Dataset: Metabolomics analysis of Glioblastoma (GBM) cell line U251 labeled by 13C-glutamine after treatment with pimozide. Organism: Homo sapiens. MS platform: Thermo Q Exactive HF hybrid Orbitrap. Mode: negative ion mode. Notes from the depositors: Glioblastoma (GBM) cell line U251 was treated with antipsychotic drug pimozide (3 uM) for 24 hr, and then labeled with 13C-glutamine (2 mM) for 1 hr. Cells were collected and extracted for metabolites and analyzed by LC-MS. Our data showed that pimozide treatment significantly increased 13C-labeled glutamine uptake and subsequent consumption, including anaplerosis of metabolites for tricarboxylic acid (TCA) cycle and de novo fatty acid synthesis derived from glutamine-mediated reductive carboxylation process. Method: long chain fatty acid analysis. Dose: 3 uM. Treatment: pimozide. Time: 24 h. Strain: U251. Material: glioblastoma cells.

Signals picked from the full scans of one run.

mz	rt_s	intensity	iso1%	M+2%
667.535	824	1.1e5	40	-
374.282	824	8.2e4	-	-
412.193	824	7.7e4	-	-
565.396	824	3.2e5	-	-
196.026	825	1.8e5	-	-
234.975	825	1.1e5	-	-
397.334	825	9.2e4	-	-
466.362	825	7.9e4	-	-
409.278	825	7.8e4	-	-
343.249	825	7.6e4	-	-
403.202	825	8.5e4	-	-
309.244	826	1.3e5	-	-
571.495	826	1.1e5	-	-
465.359	826	2.3e5	-	-
479.375	826	2.7e5	33	-
309.205	826	7.7e4	-	-
718.470	826	1.4e5	41	-
310.239	827	8.4e4	-	-
287.223	827	7.7e4	-	-
641.537	827	9.9e4	48	-
450.309	828	1.1e5	38	-
675.355	828	1.0e5	-	-
423.289	828	2.5e5	-	-
425.291	828	5.9e5	-	-
430.318	828	2.3e5	28	-
439.307	828	4.0e5	27	-
383.317	829	1.0e5	-	-
426.294	829	1.6e5	-	-
584.300	829	1.0e5	41	-
255.234	829	1.7e5	-	-
580.340	829	2.8e5	39	-
423.258	831	9.5e4	26	-
271.228	831	2.0e5	-	-
725.391	831	9.5e4	-	-
494.362	832	1.6e5	31	-
299.223	832	3.6e5	21	-
321.205	832	2.9e5	-	-
561.321	832	2.9e5	32	17
335.221	832	2.4e5	18	-
613.338	832	2.4e5	34	-
